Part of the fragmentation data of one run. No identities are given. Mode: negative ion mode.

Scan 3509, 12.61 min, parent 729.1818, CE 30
60.9714(9) 61.9883(10) 91.0228(57) 149.0099(12) 156.1295(9) 165.0416(100) 172.9963(9) 205.9274(9) 223.0280(18) 483.9393(9) 510.6205(10) 567.8524(9) 609.7186(10)

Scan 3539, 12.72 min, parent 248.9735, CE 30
69.9446(1) 112.9867(28) 248.9734(100)

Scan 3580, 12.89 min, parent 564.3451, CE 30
53.0157(3) 61.9882(18) 68.9728(21) 68.9749(15) 80.0309(3) 107.1250(3) 195.1992(3) 315.7247(3) 379.8150(3) 564.3452(100)

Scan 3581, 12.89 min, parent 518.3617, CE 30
61.9882(6) 69.0275(21) 69.0295(26) 78.9593(8) 140.0130(7) 196.0384(49) 320.8842(5) 437.0350(5) 518.3613(100)

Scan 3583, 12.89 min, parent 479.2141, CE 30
55.0627(10) 59.9732(12) 61.9882(59) 69.0557(100) 87.0095(19) 96.9707(12) 104.9439(11) 139.1018(13) 142.0775(11) 190.0818(11) 198.0340(10) 257.0195(12) 364.1484(13) 385.8271(12) 466.7053(12)

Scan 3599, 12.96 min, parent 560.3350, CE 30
62.9259(5) 68.8957(65) 103.8787(5) 196.0387(26) 214.1673(5) 256.7143(6) 492.3459(100)

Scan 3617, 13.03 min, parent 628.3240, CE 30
61.9883(14) 74.0624(14) 91.0372(13) 110.9016(11) 215.2623(16) 222.7998(11) 492.3472(100) 571.2363(12) 613.6324(13)

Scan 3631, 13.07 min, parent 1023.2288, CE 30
98.0850(67) 115.9215(90) 227.9102(78) 227.9204(87) 359.3646(77) 393.9790(84) 450.2024(86) 456.0313(87) 772.3932(100) 829.5247(82)

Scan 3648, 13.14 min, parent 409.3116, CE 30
61.9883(3) 69.5207(3) 97.2626(1) 112.9866(1) 409.3116(100)

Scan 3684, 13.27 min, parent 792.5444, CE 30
61.9882(4) 68.9416(3) 110.0778(3) 130.8796(3) 130.9813(2) 156.1321(3) 168.0434(5) 253.2175(100) 255.2327(5) 271.2276(23) 281.2493(7) 390.1645(3) 395.1651(3) 494.7049(3) 663.6310(3)

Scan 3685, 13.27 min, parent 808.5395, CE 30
61.9881(7) 118.0037(6) 255.2332(74) 267.1964(100) 393.2874(7) 422.2974(6) 461.8933(7) 598.8052(6) 667.6445(7)

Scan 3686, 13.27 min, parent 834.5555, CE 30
102.0972(12) 109.0262(17) 117.0760(14) 128.9797(12) 188.0848(14) 232.2656(15) 239.0402(12) 253.2171(88) 267.1966(80) 281.2485(100) 295.2273(23) 308.0450(13) 614.3594(14) 640.8281(15) 646.1340(14) 684.1332(15)

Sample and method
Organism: Homo sapiens
Mass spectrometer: Thermo Q Exactive Orbitrap
Extract: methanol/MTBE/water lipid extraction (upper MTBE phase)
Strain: MiaPaCa-2
Material: pancreatic cancer cells
Run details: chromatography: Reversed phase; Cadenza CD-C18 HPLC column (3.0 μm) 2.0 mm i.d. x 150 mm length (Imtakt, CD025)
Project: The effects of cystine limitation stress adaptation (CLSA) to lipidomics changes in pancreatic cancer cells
